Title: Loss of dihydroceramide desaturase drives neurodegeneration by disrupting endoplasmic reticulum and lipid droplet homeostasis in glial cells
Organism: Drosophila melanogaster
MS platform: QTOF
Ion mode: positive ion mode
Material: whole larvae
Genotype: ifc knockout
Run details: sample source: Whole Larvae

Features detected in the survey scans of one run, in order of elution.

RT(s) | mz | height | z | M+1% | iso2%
121 | 442.337 | 8.3e3 | 1 | 26 | -
121 | 456.331 | 3.0e3 | 1 | 37 | -
121 | 232.227 | 2.1e3 | - | - | -
121 | 135.084 | 1.7e3 | - | - | -
121 | 242.917 | 1.6e3 | - | - | -
121 | 122.055 | 1.5e3 | - | - | -
121 | 233.174 | 5.0e3 | 1 | 20 | -
121 | 517.363 | 3.7e3 | 1 | 41 | -
121 | 255.157 | 1.9e3 | - | - | -
121 | 1118.155 | 1.5e3 | - | - | -
122 | 229.199 | 1.8e3 | - | - | -
122 | 219.996 | 1.4e3 | - | - | -
122 | 236.908 | 1.7e3 | - | - | -
122 | 317.172 | 1.6e3 | - | - | -
123 | 295.146 | 1.7e3 | - | - | -
124 | 93.068 | 2.8e3 | - | - | -
124 | 476.227 | 2.6e3 | 1 | 29 | -
124 | 281.100 | 2.6e3 | - | - | -
124 | 129.052 | 1.6e3 | - | - | -
124 | 446.240 | 9.5e3 | 1 | 25 | 25
124 | 409.160 | 8.8e3 | 1 | 32 | -
124 | 542.248 | 4.3e3 | 1 | 32 | -
124 | 330.262 | 3.5e3 | 1 | 26 | -
124 | 77.036 | 3.4e3 | - | - | -
124 | 369.168 | 2.2e3 | - | - | -
124 | 533.249 | 1.6e3 | 1 | 43 | -
124 | 136.061 | 1.6e3 | - | - | -
125 | 215.125 | 2.4e3 | - | - | -
125 | 527.284 | 2.0e3 | 1 | 27 | -
125 | 517.268 | 1.9e3 | - | - | -
125 | 380.213 | 2.5e3 | 1 | 27 | -
125 | 241.219 | 1.8e3 | - | - | -
125 | 501.292 | 1.8e3 | - | - | -
126 | 279.092 | 4.7e3 | 1 | 26 | -
126 | 479.310 | 1.9e3 | 1 | 40 | -
126 | 388.299 | 1.4e3 | - | - | -
126 | 87.043 | 5.0e3 | - | - | -
126 | 111.055 | 2.3e3 | - | - | -
126 | 205.140 | 1.9e3 | - | - | -
126 | 101.070 | 1.8e3 | - | - | -
127 | 113.080 | 1.8e3 | - | - | -
127 | 337.233 | 1.5e3 | - | - | -
127 | 498.363 | 3.7e3 | 1 | 38 | -
127 | 131.112 | 1.7e3 | - | - | -
127 | 109.101 | 1.4e3 | - | - | -
128 | 426.306 | 2.8e3 | 1 | 33 | -
128 | 111.089 | 2.2e3 | - | - | -
128 | 131.053 | 1.7e3 | - | - | -
128 | 442.350 | 1.7e3 | 1 | 35 | -
128 | 235.190 | 2.8e3 | - | - | -
128 | 123.090 | 1.6e3 | - | - | -
129 | 374.290 | 6.7e3 | 1 | 24 | -
129 | 500.379 | 6.1e3 | 1 | 28 | -
129 | 233.173 | 1.3e3 | - | - | -
130 | 229.144 | 3.3e3 | - | - | -
130 | 241.222 | 2.8e3 | - | - | -
130 | 289.165 | 2.0e3 | - | - | -
130 | 306.191 | 5.3e3 | 1 | 22 | -
130 | 311.148 | 2.6e3 | - | - | -
130 | 327.122 | 2.5e3 | - | - | -
130 | 416.337 | 2.3e3 | 1 | 33 | -
130 | 398.312 | 2.1e3 | 1 | 24 | -
130 | 516.332 | 1.9e3 | 1 | 33 | -
131 | 155.129 | 4.4e3 | - | - | -
131 | 415.212 | 2.3e3 | 1 | 40 | -
131 | 432.237 | 1.6e3 | - | - | -
131 | 124.086 | 1.5e3 | - | - | -
131 | 498.805 | 1.4e3 | 2 | 68 | -
131 | 380.255 | 1.7e3 | - | - | -
131 | 313.198 | 1.6e3 | - | - | -
131 | 508.003 | 1.4e3 | - | - | -
132 | 291.217 | 4.4e3 | - | - | -
132 | 314.160 | 3.8e3 | 1 | 20 | -
132 | 308.243 | 2.8e3 | - | - | -
132 | 227.206 | 1.4e3 | - | - | -
132 | 225.113 | 7.4e3 | 1 | 17 | -
132 | 137.045 | 2.1e3 | - | - | -
132 | 326.210 | 2.1e3 | - | - | -
132 | 136.074 | 1.8e3 | - | - | -
133 | 357.286 | 7.2e3 | 1 | 20 | -
133 | 255.196 | 1.4e3 | - | - | -
133 | 274.274 | 5.7e3 | 1 | 24 | -
134 | 191.164 | 1.5e3 | - | - | -
134 | 376.261 | 1.4e3 | - | - | -
134 | 141.091 | 3.4e3 | - | - | -
134 | 297.167 | 2.8e3 | - | - | -
134 | 227.164 | 1.4e3 | - | - | -
135 | 275.186 | 9.3e3 | 1 | 20 | -
135 | 369.259 | 1.5e3 | - | - | -
135 | 632.415 | 2.7e3 | 1 | 44 | -
135 | 458.348 | 2.1e3 | 1 | 39 | -
136 | 582.247 | 2.5e3 | - | - | -
136 | 95.085 | 2.1e3 | - | - | -
136 | 605.237 | 1.4e3 | 1 | 49 | -
136 | 198.222 | 3.2e3 | - | - | -
136 | 210.222 | 3.1e3 | - | - | -
136 | 515.347 | 1.6e3 | - | - | -
137 | 976.305 | 1.5e3 | 1 | 39 | -
137 | 227.128 | 1.9e3 | - | - | -
137 | 546.400 | 1.7e3 | 1 | 45 | -
138 | 556.406 | 3.1e3 | 1 | 36 | -
138 | 356.280 | 1.7e3 | - | - | -
138 | 59.060 | 1.4e3 | - | - | -
138 | 1016.695 | 1.4e3 | - | - | -
138 | 246.153 | 3.7e3 | - | - | -
138 | 484.347 | 1.7e3 | - | - | -
139 | 55.018 | 7.8e3 | - | - | -
139 | 374.254 | 7.3e3 | 1 | 23 | -
139 | 304.176 | 3.5e3 | - | - | -
139 | 512.344 | 3.1e3 | 1 | 45 | -
139 | 360.235 | 2.4e3 | - | - | -
139 | 230.248 | 1.9e3 | - | - | -
139 | 244.227 | 1.4e3 | - | - | -
139 | 229.144 | 6.2e3 | 1 | 22 | -
139 | 359.218 | 5.8e3 | - | - | -
139 | 171.101 | 4.5e3 | - | - | -
139 | 558.421 | 4.5e3 | 1 | 30 | -
139 | 242.917 | 2.0e3 | - | - | -
140 | 299.186 | 2.2e3 | - | - | -
140 | 85.029 | 2.4e3 | - | - | -
141 | 158.154 | 6.9e3 | 1 | 18 | -
141 | 171.139 | 4.2e3 | - | - | -
141 | 294.232 | 2.7e3 | - | - | -
141 | 277.201 | 2.4e3 | - | - | -
141 | 293.232 | 3.3e3 | - | - | -
141 | 285.207 | 3.1e3 | 1 | 20 | -
141 | 310.258 | 2.3e3 | - | - | -
141 | 366.168 | 1.5e3 | - | - | -
142 | 255.157 | 7.0e3 | 1 | 16 | -
142 | 328.212 | 4.9e3 | 1 | 19 | -
142 | 135.083 | 2.9e3 | - | - | -
142 | 456.353 | 2.0e3 | - | - | -
142 | 350.197 | 1.6e3 | - | - | -
142 | 147.076 | 9.7e3 | 1 | 11 | -
142 | 473.264 | 9.3e3 | - | - | -
142 | 119.086 | 5.8e3 | - | - | -
142 | 275.186 | 5.1e3 | - | - | -
142 | 530.275 | 4.0e3 | 1 | 38 | -
142 | 437.194 | 3.4e3 | 1 | 25 | -
142 | 233.175 | 3.0e3 | 1 | 24 | -
142 | 107.086 | 1.6e3 | - | - | -
143 | 488.301 | 7.5e3 | 1 | 40 | 10
143 | 297.168 | 4.1e3 | - | - | -
143 | 474.277 | 3.8e3 | 1 | 30 | -
143 | 281.139 | 3.6e3 | 1 | 24 | -
143 | 369.280 | 1.6e3 | - | - | -
144 | 301.285 | 7.8e3 | 1 | 24 | -
144 | 91.054 | 2.2e3 | - | - | -
144 | 240.232 | 4.0e3 | - | - | -
145 | 343.296 | 8.7e3 | - | - | -
145 | 225.208 | 3.7e3 | 1 | 17 | 32
145 | 270.316 | 3.3e3 | 1 | 24 | -
145 | 214.253 | 7.6e3 | 1 | 23 | -
147 | 290.269 | 3.1e3 | 1 | 20 | -
147 | 380.264 | 1.5e3 | - | - | -
148 | 440.277 | 2.0e3 | 1 | 32 | -
149 | 194.118 | 3.1e3 | - | - | -
149 | 727.512 | 2.7e3 | - | - | -
149 | 184.170 | 2.6e3 | - | - | -
149 | 288.254 | 1.4e3 | - | - | -
150 | 272.259 | 4.1e3 | 1 | 27 | -
150 | 271.188 | 3.3e3 | - | - | -
150 | 266.235 | 2.1e3 | - | - | -
150 | 173.154 | 1.7e3 | - | - | -
150 | 244.264 | 1.4e3 | - | - | -
150 | 59.049 | 2.0e3 | - | - | -
151 | 614.448 | 2.5e3 | - | - | -
151 | 113.080 | 1.5e3 | - | - | -
152 | 368.280 | 4.7e3 | 1 | 27 | -
152 | 440.862 | 1.9e3 | - | - | -
153 | 616.463 | 3.1e3 | 1 | 39 | -
153 | 376.260 | 7.0e3 | 1 | 30 | -
154 | 288.290 | 4.2e3 | - | - | -
154 | 318.254 | 6.9e3 | 1 | 23 | -
154 | 82.053 | 4.6e3 | - | - | -
154 | 81.045 | 2.9e3 | - | - | -
154 | 584.186 | 1.8e3 | - | - | -
155 | 422.313 | 6.8e3 | 1 | 36 | -
155 | 346.249 | 6.4e3 | 1 | 28 | -
155 | 562.204 | 2.6e3 | 1 | 27 | -
155 | 727.512 | 7.2e3 | 1 | 53 | 14
155 | 582.440 | 5.8e3 | 1 | 40 | -
155 | 789.433 | 3.2e3 | 1 | 55 | 52
155 | 404.221 | 2.8e3 | 1 | 25 | -
155 | 428.180 | 2.4e3 | 1 | 28 | -
155 | 408.224 | 2.0e3 | - | - | -
155 | 465.380 | 2.0e3 | 1 | 41 | -
155 | 749.493 | 1.5e3 | - | - | -
156 | 306.292 | 9.1e3 | 1 | 20 | -
156 | 488.313 | 7.0e3 | 1 | 33 | -
156 | 387.194 | 6.4e3 | 1 | 19 | -
156 | 445.247 | 2.8e3 | 1 | 23 | -
156 | 360.175 | 1.6e3 | - | - | -
156 | 134.045 | 7.6e3 | - | - | -
156 | 778.463 | 2.7e3 | 1 | 58 | -
156 | 536.139 | 1.6e3 | - | - | -
157 | 338.194 | 5.8e3 | 1 | 21 | -
157 | 426.181 | 5.5e3 | - | - | -
157 | 474.297 | 3.9e3 | 1 | 29 | -
157 | 431.231 | 2.4e3 | - | - | -
157 | 502.256 | 1.6e3 | - | - | -
157 | 437.194 | 1.5e3 | - | - | -
157 | 415.212 | 7.7e3 | 1 | 29 | -
157 | 368.297 | 3.7e3 | 1 | 31 | -
157 | 230.248 | 3.0e3 | - | - | -
157 | 354.167 | 2.9e3 | - | - | -
157 | 88.040 | 2.1e3 | - | - | -
157 | 530.275 | 1.5e3 | - | - | -
157 | 674.463 | 1.4e3 | - | - | -
158 | 335.258 | 5.3e3 | - | - | -
158 | 242.248 | 5.0e3 | 1 | 17 | -
158 | 516.332 | 4.6e3 | - | - | -
158 | 473.265 | 2.6e3 | - | - | -
158 | 617.269 | 1.7e3 | - | - | -
158 | 595.288 | 4.9e3 | 1 | 35 | -
158 | 453.168 | 2.9e3 | - | - | -
158 | 459.250 | 1.9e3 | 1 | 39 | -
159 | 500.345 | 3.1e3 | 1 | 41 | -
159 | 577.277 | 2.9e3 | 1 | 33 | -
159 | 502.317 | 2.5e3 | 1 | 44 | -
159 | 336.260 | 1.7e3 | - | - | -
159 | 517.337 | 1.6e3 | - | - | -
160 | 355.209 | 1.4e3 | - | - | -
160 | 354.230 | 1.4e3 | - | - | -
160 | 350.253 | 1.4e3 | - | - | -
161 | 311.222 | 2.2e3 | 1 | 31 | -
161 | 333.227 | 2.0e3 | - | - | -
161 | 170.093 | 1.5e3 | - | - | -
162 | 239.225 | 8.1e3 | - | - | -
162 | 182.081 | 1.6e3 | - | - | -
162 | 298.188 | 1.5e3 | - | - | -
163 | 514.360 | 8.1e3 | 1 | 32 | -
164 | 225.209 | 3.4e3 | - | - | -
164 | 137.045 | 1.4e3 | - | - | -
165 | 330.228 | 5.4e3 | - | - | -
165 | 352.211 | 2.2e3 | - | - | -
165 | 227.206 | 1.8e3 | - | - | -
165 | 368.183 | 1.8e3 | - | - | -
166 | 271.154 | 6.9e3 | 1 | 18 | -
166 | 141.091 | 6.7e3 | 1 | 8 | -
166 | 288.181 | 4.4e3 | 1 | 22 | -
166 | 241.222 | 3.2e3 | - | - | -
166 | 293.136 | 1.7e3 | - | - | -
167 | 331.219 | 2.9e3 | 1 | 35 | -
167 | 672.489 | 2.0e3 | - | - | -
167 | 147.076 | 7.7e3 | - | - | -
167 | 273.170 | 1.8e3 | - | - | -
168 | 266.244 | 1.8e3 | - | - | -
168 | 577.277 | 5.5e3 | 1 | 34 | -
168 | 978.321 | 3.1e3 | 1 | 49 | 23
168 | 595.287 | 3.0e3 | 1 | 40 | -
168 | 674.504 | 2.4e3 | 1 | 40 | -
169 | 377.242 | 2.5e3 | - | - | -
169 | 393.216 | 1.7e3 | - | - | -
169 | 131.053 | 1.4e3 | - | - | -
169 | 466.293 | 8.6e3 | 1 | 22 | 7
169 | 355.256 | 3.7e3 | - | - | -
169 | 307.248 | 3.4e3 | 1 | 18 | -
169 | 176.122 | 2.2e3 | - | - | -
170 | 324.275 | 3.0e3 | 1 | 26 | -
170 | 456.377 | 1.8e3 | - | - | -
171 | 136.075 | 1.7e3 | - | - | -
172 | 402.321 | 1.7e3 | - | - | -
172 | 240.229 | 1.6e3 | - | - | -
172 | 396.311 | 5.0e3 | 1 | 27 | -
173 | 441.189 | 2.0e3 | - | - | -
173 | 527.262 | 1.6e3 | - | - | -
174 | 364.211 | 2.3e3 | 1 | 26 | -
174 | 513.376 | 1.8e3 | - | - | -
174 | 454.293 | 1.5e3 | 1 | 40 | 71
174 | 470.304 | 1.8e3 | - | - | -
175 | 149.060 | 2.9e3 | - | - | -
175 | 311.258 | 5.1e3 | 1 | 27 | -
175 | 571.288 | 4.1e3 | 1 | 25 | -
175 | 553.278 | 3.6e3 | 1 | 27 | -
175 | 593.269 | 1.5e3 | 1 | 33 | -
176 | 267.160 | 2.8e3 | 1 | 27 | -
176 | 426.343 | 2.2e3 | 1 | 37 | -
176 | 377.241 | 2.2e3 | - | - | -
176 | 393.215 | 1.5e3 | - | - | -
177 | 453.228 | 2.0e3 | - | - | -
177 | 337.237 | 1.8e3 | - | - | -
177 | 101.071 | 1.5e3 | - | - | -
177 | 355.254 | 3.1e3 | 1 | 27 | -
177 | 540.375 | 2.0e3 | - | - | -
177 | 337.235 | 1.6e3 | - | - | -
177 | 492.282 | 1.5e3 | 1 | 25 | -
178 | 369.258 | 2.7e3 | - | - | -
178 | 341.242 | 2.1e3 | - | - | -
178 | 363.226 | 1.6e3 | - | - | -
178 | 343.255 | 1.5e3 | - | - | -
179 | 354.242 | 1.8e3 | - | - | -
179 | 439.213 | 1.6e3 | - | - | -
179 | 354.285 | 8.7e3 | - | - | -
179 | 236.905 | 1.7e3 | - | - | -
180 | 1004.337 | 1.5e3 | 1 | 55 | -
181 | 384.311 | 4.0e3 | - | - | -
182 | 386.265 | 3.7e3 | 1 | 20 | 24
182 | 186.186 | 1.9e3 | - | - | -
182 | 457.293 | 1.5e3 | 1 | 39 | -
182 | 380.184 | 8.6e3 | 1 | 25 | 11
182 | 191.180 | 5.2e3 | 1 | 19 | -
182 | 135.117 | 2.3e3 | - | - | -
182 | 705.430 | 1.9e3 | 1 | 36 | -
182 | 121.101 | 1.7e3 | - | - | -
182 | 297.245 | 1.6e3 | - | - | -
182 | 302.305 | 1.4e3 | - | - | -
183 | 332.280 | 8.1e3 | 1 | 21 | -
183 | 134.045 | 5.8e3 | - | - | -
183 | 376.306 | 2.9e3 | 1 | 29 | -
183 | 540.169 | 1.4e3 | - | - | -
183 | 368.183 | 2.4e3 | 1 | 27 | -
183 | 317.241 | 1.4e3 | - | - | -
184 | 615.495 | 5.2e3 | 1 | 40 | 13
184 | 352.210 | 4.6e3 | - | - | -
184 | 415.312 | 2.4e3 | - | - | -
184 | 353.212 | 2.0e3 | - | - | -
184 | 414.298 | 6.0e3 | - | - | -
184 | 443.348 | 5.2e3 | 1 | 34 | -
184 | 209.191 | 3.0e3 | 1 | 25 | -
184 | 719.445 | 2.2e3 | 1 | 37 | -
184 | 355.242 | 1.6e3 | - | - | -
185 | 496.348 | 6.6e3 | 1 | 31 | -
185 | 471.307 | 5.0e3 | 1 | 26 | -
185 | 429.333 | 3.4e3 | - | - | -
185 | 733.461 | 2.6e3 | 1 | 50 | -
185 | 603.495 | 2.4e3 | - | - | -
185 | 95.085 | 2.1e3 | - | - | -
185 | 212.238 | 2.0e3 | - | - | -
185 | 604.498 | 1.6e3 | - | - | -
185 | 647.446 | 1.5e3 | 2 | 67 | -
185 | 226.253 | 5.2e3 | 1 | 16 | -
185 | 148.061 | 4.1e3 | - | - | -
185 | 109.101 | 1.8e3 | - | - | -
185 | 88.040 | 1.7e3 | - | - | -
185 | 569.526 | 1.4e3 | - | - | -
186 | 238.253 | 5.2e3 | 1 | 27 | -
186 | 59.060 | 2.8e3 | - | - | -
187 | 625.433 | 1.5e3 | 2 | 66 | -
187 | 81.070 | 1.4e3 | - | - | -
188 | 553.277 | 5.1e3 | 1 | 39 | -
188 | 668.421 | 7.4e3 | 1 | 38 | 11
188 | 732.546 | 1.6e3 | - | - | -
188 | 297.083 | 1.4e3 | - | - | -
189 | 571.288 | 2.5e3 | 1 | 33 | -
189 | 518.324 | 2.4e3 | - | - | -
189 | 201.103 | 2.1e3 | - | - | -
189 | 603.419 | 2.2e3 | 2 | 61 | -
189 | 430.317 | 1.7e3 | - | - | -
189 | 673.377 | 1.4e3 | 1 | 39 | -
190 | 223.064 | 2.7e3 | 1 | 20 | 20
190 | 329.196 | 3.7e3 | 1 | 29 | -
190 | 141.091 | 2.5e3 | - | - | -
190 | 351.179 | 1.9e3 | - | - | -
190 | 416.302 | 1.4e3 | - | - | -
191 | 581.406 | 2.4e3 | 2 | 59 | -
191 | 113.061 | 4.7e3 | - | - | -
191 | 581.408 | 2.6e3 | 2 | 55 | -
191 | 272.259 | 2.5e3 | - | - | -
191 | 100.076 | 2.4e3 | - | - | -
193 | 55.054 | 1.4e3 | - | - | -
193 | 111.045 | 8.1e3 | - | - | -
193 | 629.510 | 4.8e3 | 1 | 39 | -
193 | 83.049 | 3.8e3 | - | - | -
193 | 564.397 | 3.6e3 | 1 | 31 | -
193 | 288.253 | 2.6e3 | 1 | 27 | -
193 | 57.070 | 2.1e3 | - | - | -
193 | 397.315 | 2.1e3 | - | - | -
194 | 173.081 | 6.3e3 | 1 | 10 | -
194 | 298.347 | 5.5e3 | 1 | 22 | -
194 | 102.055 | 4.8e3 | - | - | -
194 | 554.187 | 3.0e3 | - | - | -
194 | 576.169 | 2.4e3 | 1 | 38 | -
194 | 752.132 | 2.2e3 | 1 | 38 | -
194 | 101.096 | 2.1e3 | - | - | -
194 | 99.045 | 1.5e3 | - | - | -
194 | 537.318 | 1.5e3 | - | - | -
194 | 730.150 | 1.5e3 | 1 | 51 | -
194 | 85.028 | 7.2e3 | - | - | -
194 | 415.317 | 4.3e3 | 1 | 25 | -
194 | 579.293 | 3.7e3 | 1 | 35 | 16
194 | 107.071 | 2.8e3 | - | - | -
194 | 191.180 | 2.7e3 | - | - | -
194 | 261.133 | 1.6e3 | - | - | -
194 | 592.139 | 1.4e3 | - | - | -
195 | 148.061 | 9.6e3 | - | - | -
195 | 597.303 | 7.1e3 | 1 | 34 | 9
195 | 749.435 | 3.1e3 | 1 | 45 | -
195 | 559.394 | 2.8e3 | 2 | 65 | -
195 | 85.049 | 2.3e3 | - | - | -
195 | 396.311 | 7.3e3 | - | - | -
195 | 443.348 | 7.3e3 | 1 | 29 | -
195 | 429.333 | 6.7e3 | 1 | 33 | -
195 | 209.190 | 2.7e3 | 1 | 25 | -
195 | 619.285 | 2.3e3 | 1 | 33 | -
195 | 121.101 | 2.0e3 | - | - | -
196 | 337.274 | 7.3e3 | 1 | 28 | -
196 | 537.380 | 4.1e3 | 2 | 46 | -
197 | 344.243 | 4.6e3 | 1 | 27 | -
197 | 366.225 | 2.2e3 | - | - | -
